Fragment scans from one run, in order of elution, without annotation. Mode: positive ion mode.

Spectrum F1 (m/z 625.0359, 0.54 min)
strong (>30%): 622.029 623.032
medium (5-30%): 477.989 540.006
weak (<5%): 393.970 413.979 415.973 455.987 475.993 541.008 558.017

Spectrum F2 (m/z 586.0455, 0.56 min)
strong (>30%): 558.014 586.049
medium (5-30%): 177.008 455.982 475.996 559.017

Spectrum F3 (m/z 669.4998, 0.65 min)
strong (>30%): 622.029
medium (5-30%): 477.985 540.003 541.006 602.025 623.026
weak (<5%): 331.955 558.033 564.046 582.000 622.917 624.060

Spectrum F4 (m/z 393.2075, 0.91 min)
strong (>30%): 393.211
medium (5-30%): 216.082 269.073
weak (<5%): 149.028

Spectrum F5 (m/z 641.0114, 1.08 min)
strong (>30%): 602.025
medium (5-30%): 339.218 542.012 582.022 603.019
weak (<5%): 274.948 291.032 455.980 518.019 520.009 540.012 601.937 617.987 619.966

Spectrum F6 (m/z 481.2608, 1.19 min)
strong (>30%): 481.262
medium (5-30%): 339.223
weak (<5%): 255.055 352.938

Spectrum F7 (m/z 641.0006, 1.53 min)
strong (>30%): 602.020
medium (5-30%): 339.216 499.982 518.007 538.005 540.002 562.013 582.019 597.967 601.961 603.035 619.971 637.966 638.967

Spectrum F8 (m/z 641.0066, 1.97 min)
strong (>30%): 602.020
medium (5-30%): 373.964 393.978 518.000 538.022 540.000 562.018 582.029 583.015 603.025 617.973 619.958
weak (<5%): 455.966 577.953

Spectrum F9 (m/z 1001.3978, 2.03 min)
strong (>30%): 136.074
medium (5-30%): 120.060 133.060 137.081 219.133 223.112 226.116 227.071 244.095 325.184 444.244 622.026 1001.386
weak (<5%): 299.136

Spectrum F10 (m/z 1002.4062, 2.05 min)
strong (>30%): 136.074
medium (5-30%): 84.042 119.047 133.059 137.080 138.085 181.096 223.110 226.118 227.065 244.090
weak (<5%): 209.054 224.109 444.247

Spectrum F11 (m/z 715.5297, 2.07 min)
strong (>30%): 110.071 263.139
medium (5-30%): 155.082 187.106 213.088 225.098 264.140 310.140 322.148 334.156 350.149 352.162 415.210 421.186

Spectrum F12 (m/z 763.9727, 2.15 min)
strong (>30%): 120.082 129.101 144.063 186.076 204.085 226.154 274.092 352.162
medium (5-30%): 110.070 138.054 167.031 187.107 197.046 292.103

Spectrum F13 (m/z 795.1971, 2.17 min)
strong (>30%): 110.070 263.140
medium (5-30%): 209.104 264.141 310.135 311.131 350.146 421.182 421.701 464.216 492.225 634.292 655.279 792.341

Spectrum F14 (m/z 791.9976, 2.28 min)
strong (>30%): 110.071 263.141
medium (5-30%): 155.082 264.144 310.141 311.137 464.217 492.227 527.742 528.247 577.275 577.777 655.283 792.003

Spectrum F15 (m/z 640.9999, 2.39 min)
strong (>30%): 602.021
medium (5-30%): 371.962 477.987 518.000 540.014 542.006 582.027 603.018 617.968 621.921 637.983 641.000
weak (<5%): 177.018 622.020

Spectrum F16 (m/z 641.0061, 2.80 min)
strong (>30%): 602.025
medium (5-30%): 339.229 455.986 518.002 582.028 603.033 619.967 637.986
weak (<5%): 337.204 341.208 373.970 541.997 562.029 622.022

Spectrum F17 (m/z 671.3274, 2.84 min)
strong (>30%): 155.080 225.122 263.140
medium (5-30%): 110.072 127.083 143.118 213.093 252.129 310.145 367.244 400.200 464.220 492.234 602.033

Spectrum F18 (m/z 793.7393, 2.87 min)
strong (>30%): 213.085 284.124 339.203
medium (5-30%): 183.147 185.056 197.130 203.067 211.141 228.171 443.138 514.173 729.945 763.915 764.436

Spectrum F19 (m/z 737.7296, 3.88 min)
strong (>30%): 120.079 129.102 187.107 213.084
medium (5-30%): 185.093 199.107 221.130 226.120 239.150 240.133 242.184 244.129 314.132 357.215

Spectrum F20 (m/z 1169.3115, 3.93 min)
strong (>30%): 186.076 204.086 274.092
medium (5-30%): 138.055 144.067 167.035 189.084 197.044 201.085 217.081 256.081 288.120 292.103 366.137

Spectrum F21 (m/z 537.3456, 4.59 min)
strong (>30%): 110.070 156.076 492.321
medium (5-30%): 157.080 227.143 319.241 337.255 493.326 510.333 511.333 528.343 529.350
weak (<5%): 229.161 430.319

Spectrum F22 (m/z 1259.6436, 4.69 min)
strong (>30%): 248.125 416.214
medium (5-30%): 120.082 129.101 136.075 147.073 169.096 186.073 226.117 249.130 270.143 417.222 440.210 702.347

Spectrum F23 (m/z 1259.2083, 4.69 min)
strong (>30%): 248.126 416.213
medium (5-30%): 101.066 120.080 129.100 136.075 226.123 242.142 249.121 252.130 398.202 417.225 422.201 440.213

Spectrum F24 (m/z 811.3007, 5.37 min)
strong (>30%): 425.138
medium (5-30%): 129.105 409.160 410.166 425.215 426.139 427.139
weak (<5%): 119.052 209.094 240.143 267.111 395.242 476.130 612.369

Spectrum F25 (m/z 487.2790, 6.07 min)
strong (>30%): 104.106 285.243 431.215
medium (5-30%): 105.108 146.982 163.022 198.963 236.987 240.096 286.242 322.958 353.175 387.189 450.299

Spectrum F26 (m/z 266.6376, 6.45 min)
strong (>30%): 104.106 154.940 180.958 184.073 198.967 216.976
medium (5-30%): 118.920 124.999 131.001 136.928 172.952 190.965 220.906 228.977

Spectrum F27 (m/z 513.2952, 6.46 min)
strong (>30%): 104.107 457.232
medium (5-30%): 86.094 105.108 125.003 146.980 184.074 216.979 240.103 311.254 312.264 447.186 448.192 476.311

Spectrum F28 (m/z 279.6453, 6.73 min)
strong (>30%): 125.000 172.953 184.073 216.978 240.101
medium (5-30%): 98.984 104.106 136.929 154.943 162.944 181.024 190.962 198.967 210.966

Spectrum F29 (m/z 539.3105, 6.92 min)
strong (>30%): 104.106 483.247
medium (5-30%): 146.981 184.073 240.099 337.204 337.272 473.198 502.329
weak (<5%): 86.097 319.194 455.186 484.253 503.333

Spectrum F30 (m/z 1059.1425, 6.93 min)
strong (>30%): 104.107 483.248 542.321
medium (5-30%): 484.251 520.338 534.357 543.324
weak (<5%): 105.110 184.074 502.328 539.312 539.814 544.336 1059.149

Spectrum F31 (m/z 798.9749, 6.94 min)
strong (>30%): 104.107 483.249
medium (5-30%): 105.110 184.073 337.272 473.197 502.330 503.332 520.339 542.323 543.325
weak (<5%): 146.983 484.243 502.260

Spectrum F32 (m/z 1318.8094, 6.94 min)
strong (>30%): 104.107 542.324
medium (5-30%): 105.108 483.248 520.342 534.357 539.316 543.327 974.518 1058.658 1059.158 1059.653 1061.659 1062.657

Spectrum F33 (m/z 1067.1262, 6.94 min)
strong (>30%): 104.107 184.073 520.339 521.342 544.338
medium (5-30%): 484.251 502.329 522.345 542.323 543.322 545.343 546.345 1063.667 1064.678

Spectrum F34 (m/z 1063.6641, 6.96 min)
strong (>30%): 104.107 184.073 520.339 542.321 544.339
medium (5-30%): 483.248 502.330 521.343 543.324 545.342 1063.670
weak (<5%): 484.252 526.330 546.346

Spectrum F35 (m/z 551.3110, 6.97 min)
strong (>30%): 104.107 184.073
medium (5-30%): 124.999 163.016 240.099 319.194 337.203 343.195 473.197 479.182 497.198 502.326 526.328 551.317

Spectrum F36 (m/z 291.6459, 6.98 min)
strong (>30%): 104.106 162.947 184.073 216.977
medium (5-30%): 112.991 125.000 136.931 154.942 172.951 180.957 190.961 192.956 198.969 228.976

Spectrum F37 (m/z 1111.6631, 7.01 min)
strong (>30%): 104.106 184.072 507.249 544.339 566.321 568.339
medium (5-30%): 483.246 508.249 531.247 542.319 545.341 567.322 569.342 590.323

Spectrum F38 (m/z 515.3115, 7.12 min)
strong (>30%): 146.981 313.272 459.247
medium (5-30%): 104.106 125.001 181.026 184.074 240.099 257.247 314.280
weak (<5%): 86.096 216.981 239.238 364.023

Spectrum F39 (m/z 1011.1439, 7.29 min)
strong (>30%): 104.107 459.247 518.322
medium (5-30%): 460.253 519.325
weak (<5%): 105.111 496.340 510.357 515.316 515.813 762.981 763.488 1011.149

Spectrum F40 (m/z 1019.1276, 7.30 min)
strong (>30%): 184.073 496.339
medium (5-30%): 104.107 478.329 497.342 518.320 519.324 520.331 673.245 991.673
weak (<5%): 378.987 459.246 498.344 992.675

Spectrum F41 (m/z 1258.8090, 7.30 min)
strong (>30%): 104.107 518.321 1010.648 1011.150
medium (5-30%): 459.248 496.338 510.355 515.315 519.325 762.981 763.484 1011.652 1012.153 1013.655

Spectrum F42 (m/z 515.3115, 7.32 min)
strong (>30%): 104.107 459.248
medium (5-30%): 146.982 184.073 313.273 478.329
weak (<5%): 86.096 162.947 216.979 240.100 449.196 460.253 478.262 479.332

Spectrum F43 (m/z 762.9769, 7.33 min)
strong (>30%): 104.107
medium (5-30%): 105.110 184.073 313.273 459.249 460.252 478.330 496.338 515.314 518.323
weak (<5%): 240.099 479.332 519.333 534.290

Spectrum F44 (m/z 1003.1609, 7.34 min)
strong (>30%): 104.107 184.072 496.339 518.321
medium (5-30%): 459.249 460.252 478.329 497.345 519.326 991.662
weak (<5%): 498.345 510.351 520.323 992.677

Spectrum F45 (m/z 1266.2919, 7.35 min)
strong (>30%): 104.107 496.339 497.342 1044.585
medium (5-30%): 184.072 459.252 478.324 518.321 519.326 673.240 991.674 992.681 1045.591 1046.583

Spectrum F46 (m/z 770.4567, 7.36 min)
strong (>30%): 104.107 184.073 496.339
medium (5-30%): 185.077 313.276 378.985 459.250 478.328 497.342 673.246
weak (<5%): 124.999 258.111 518.324 552.259

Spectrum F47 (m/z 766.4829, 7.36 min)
strong (>30%): 104.106 184.073 459.247 518.321
medium (5-30%): 105.111 146.983 313.277 460.258 461.253 478.329 479.328 496.341 515.312 519.321

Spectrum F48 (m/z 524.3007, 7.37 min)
strong (>30%): 184.072 478.330
medium (5-30%): 104.108 124.999 163.015 185.078 240.100 256.001 256.024 282.009 313.274 479.335 496.233 496.336

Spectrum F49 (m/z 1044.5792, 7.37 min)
strong (>30%): 104.107 378.987 459.248 518.323 519.327 673.249 1044.587
medium (5-30%): 184.072 409.005 478.328 496.340 497.346 674.258 1013.674

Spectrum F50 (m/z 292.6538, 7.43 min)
strong (>30%): 104.106 184.072
medium (5-30%): 112.990 118.922 124.999 131.002 135.924 136.930 162.946 172.953 190.961 192.957 198.969 216.979

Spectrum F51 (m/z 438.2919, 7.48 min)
strong (>30%): 266.282 284.292
medium (5-30%): 84.084 155.008 184.076 224.111 267.289 339.200 364.262

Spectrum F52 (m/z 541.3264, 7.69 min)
strong (>30%): 104.107 485.264
medium (5-30%): 146.981 184.072 240.099 339.218 339.290 475.210 486.269 504.347
weak (<5%): 105.110 340.295 441.242 505.350

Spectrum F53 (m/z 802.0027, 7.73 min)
strong (>30%): 104.107 485.262 544.334
medium (5-30%): 184.074 240.096 339.292 457.202 486.274 504.346 505.349 522.353 545.341
weak (<5%): 86.095 541.329

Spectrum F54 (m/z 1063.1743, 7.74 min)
strong (>30%): 104.107 485.264 544.336
medium (5-30%): 486.271 522.357 545.341
weak (<5%): 146.981 184.074 523.359 536.372 978.563

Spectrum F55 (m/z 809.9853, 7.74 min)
strong (>30%): 104.107 184.073 522.354
medium (5-30%): 185.076 378.985 435.011 485.266 486.270 504.346 505.340 520.240 523.357 544.340 699.252

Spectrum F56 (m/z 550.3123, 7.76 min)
strong (>30%): 184.074
medium (5-30%): 86.095 104.106 163.016 170.995 185.075 186.076 240.087 256.000 272.992 504.337 505.345 522.259 522.360

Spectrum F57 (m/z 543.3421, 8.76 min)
strong (>30%): 104.107 341.305 487.280
medium (5-30%): 146.982 180.959 184.073 216.977 240.099 477.227 506.360
weak (<5%): 198.969 488.288 506.291 507.367

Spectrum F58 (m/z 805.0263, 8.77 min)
strong (>30%): 104.107 487.274 546.354
medium (5-30%): 105.108 184.073 341.302 488.281 506.283 506.363 524.375 543.342 547.358
weak (<5%): 314.069 507.291

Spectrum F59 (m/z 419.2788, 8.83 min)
strong (>30%): 419.275
medium (5-30%): 95.084 104.108 184.072 293.132 319.228
weak (<5%): 112.990 285.066 355.960

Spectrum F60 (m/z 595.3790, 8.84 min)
strong (>30%): 595.383
medium (5-30%): 104.106 184.073 185.080 198.970 282.161 340.355 341.235 360.246 506.353

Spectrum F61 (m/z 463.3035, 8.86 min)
strong (>30%): 294.315 463.303
medium (5-30%): 312.329 405.145
weak (<5%): 123.085 215.089 255.061 377.204

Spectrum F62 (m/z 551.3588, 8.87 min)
strong (>30%): 184.071 551.356
medium (5-30%): 506.370
weak (<5%): 185.081 189.042 447.282 461.234

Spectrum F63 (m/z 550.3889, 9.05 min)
strong (>30%): 104.107 184.072
medium (5-30%): 104.088 186.078 258.108 339.206 367.322 532.361
weak (<5%): 185.079 277.141 494.004

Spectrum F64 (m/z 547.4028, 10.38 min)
strong (>30%): 293.181 311.188 312.195
medium (5-30%): 224.091 294.180 329.196 362.115
weak (<5%): 104.108 209.091

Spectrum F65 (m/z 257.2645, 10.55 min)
strong (>30%): 102.088 116.106 149.945 158.981 257.265
medium (5-30%): 106.967 112.993 118.967 139.110 148.958 160.984 224.012 225.887 228.897

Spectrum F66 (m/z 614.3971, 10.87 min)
strong (>30%): 295.097 334.160 335.164
medium (5-30%): 238.069 255.063 264.080 275.073 276.079 277.084 278.093 291.100 293.081 332.142 333.148

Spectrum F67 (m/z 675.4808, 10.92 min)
strong (>30%): 319.192 337.204 339.220
medium (5-30%): 123.006 309.815 321.179 321.213 334.160 338.207 340.223 357.238 379.277 395.242 675.477

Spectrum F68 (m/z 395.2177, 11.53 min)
strong (>30%): 173.009 174.989 185.010 189.008
medium (5-30%): 116.983 143.002 148.960 158.998 170.997 176.986 177.006 181.049 199.025 203.021

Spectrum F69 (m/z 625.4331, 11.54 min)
strong (>30%): 622.029 623.031
medium (5-30%): 477.988 540.005 558.016
weak (<5%): 393.970 413.976 415.975 455.986 475.995 541.009

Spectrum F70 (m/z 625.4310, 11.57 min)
strong (>30%): 622.029 623.032
medium (5-30%): 477.988 540.007 558.018
weak (<5%): 331.952 393.972 413.977 415.972 455.988 475.994 541.013

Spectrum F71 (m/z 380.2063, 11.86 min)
strong (>30%): 130.997 140.983 142.999 157.016 170.995 174.991 185.011 189.004 191.000 199.028 203.024 209.082
medium (5-30%): 167.036 184.986

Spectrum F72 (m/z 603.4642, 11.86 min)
strong (>30%): 339.219
medium (5-30%): 321.209 340.227 357.232
weak (<5%): 123.031 299.109 322.211 337.218 358.244

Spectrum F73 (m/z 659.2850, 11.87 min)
strong (>30%): 659.287
medium (5-30%): 336.174 337.184
weak (<5%): 128.966 181.089 238.062 255.067 269.072 270.055 293.131 334.181 354.194 355.198 368.162

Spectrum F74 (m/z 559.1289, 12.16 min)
strong (>30%): 559.132
weak (<5%): 223.061 224.064 225.049 226.042 227.043 285.014 287.009 299.060 300.064 301.061 356.076 357.072 358.066

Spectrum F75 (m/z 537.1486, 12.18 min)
strong (>30%): 223.062 225.043 285.009 299.061 355.069 356.073
medium (5-30%): 167.058 226.045 267.000 281.054 286.008 300.062 357.065 371.100

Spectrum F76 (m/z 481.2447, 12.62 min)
strong (>30%): 481.249
medium (5-30%): 227.054 275.088 425.185

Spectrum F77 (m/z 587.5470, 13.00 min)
strong (>30%): 587.546
medium (5-30%): 123.041 223.094 237.114 255.123 558.011
weak (<5%): 143.027 209.070 288.938 404.262

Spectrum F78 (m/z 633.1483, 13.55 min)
strong (>30%): 633.151
medium (5-30%): 225.046 356.073 358.064
weak (<5%): 223.062 285.006 287.006 299.063 301.066 355.066 357.062 359.059 360.027 361.025

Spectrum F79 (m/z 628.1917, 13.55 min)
strong (>30%): 223.062 225.043 285.009 299.062 355.069 356.070
medium (5-30%): 149.044 224.065 267.001 281.049 300.062 357.067 359.029 371.097

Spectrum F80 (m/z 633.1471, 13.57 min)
strong (>30%): 633.150
medium (5-30%): 357.070
weak (<5%): 223.065 225.054 227.040 285.010 286.008 287.007 299.063 300.064 301.062 355.072 356.075 358.070

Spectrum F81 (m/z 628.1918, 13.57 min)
strong (>30%): 223.063 225.043 285.010 299.061 355.069 356.070
medium (5-30%): 224.062 266.999 281.052 286.011 300.061 357.065 359.029 371.102

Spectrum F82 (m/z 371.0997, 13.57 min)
strong (>30%): 266.999 268.979 285.010 299.064
medium (5-30%): 167.054 225.042 267.997 269.982 281.054 283.027 286.009 287.010 300.063 301.060

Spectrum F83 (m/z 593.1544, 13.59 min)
strong (>30%): 167.054 239.096 285.010 299.062 355.069
medium (5-30%): 221.086 240.097 267.001 281.048 286.010 287.010 356.071 400.981 418.995

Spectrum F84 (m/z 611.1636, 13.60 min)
strong (>30%): 223.064 225.043 285.011 299.061 355.070 356.070 359.025
medium (5-30%): 167.055 266.996 281.047 286.009 300.058 357.069 371.103

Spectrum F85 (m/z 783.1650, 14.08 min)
strong (>30%): 184.073 783.164
medium (5-30%): 185.076 357.067
weak (<5%): 123.046 125.003 184.038 286.018 301.059 356.065 358.069 361.029

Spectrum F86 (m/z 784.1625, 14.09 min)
strong (>30%): 184.073
medium (5-30%): 784.171
weak (<5%): 99.037 163.078 185.074 190.923 619.500

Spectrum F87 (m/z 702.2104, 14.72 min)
strong (>30%): 223.063 285.008 299.062 355.070 359.028
medium (5-30%): 281.048 286.014 300.065 341.018 356.070 357.070 360.033 371.100 429.089

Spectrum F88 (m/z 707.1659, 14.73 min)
strong (>30%): 707.169
medium (5-30%): 223.064 299.063 301.060 355.066 356.069 357.066
weak (<5%): 225.060 285.012 286.008 287.009 300.065 359.027 361.024

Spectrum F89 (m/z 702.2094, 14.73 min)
strong (>30%): 223.063 285.010 299.062 355.071 356.071 359.029
medium (5-30%): 225.043 281.051 300.063 341.020 357.069 360.028 371.100 429.089

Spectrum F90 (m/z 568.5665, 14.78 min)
strong (>30%): 283.262 284.297 285.300 311.296 312.325 568.567
medium (5-30%): 107.087 181.167 255.232 282.277 300.307 302.302 310.309 313.328

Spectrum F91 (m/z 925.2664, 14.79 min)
strong (>30%): 299.063 355.069 356.068 359.028
medium (5-30%): 223.063 281.050 285.010 357.068 360.031 371.102 373.096 429.089 430.091 445.117

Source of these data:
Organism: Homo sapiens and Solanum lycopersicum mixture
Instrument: maXis
Material: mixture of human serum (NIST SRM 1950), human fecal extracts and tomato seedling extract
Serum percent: 100
Extract: 70/30 methanol/water, SPE Oasis HLB
Dataset: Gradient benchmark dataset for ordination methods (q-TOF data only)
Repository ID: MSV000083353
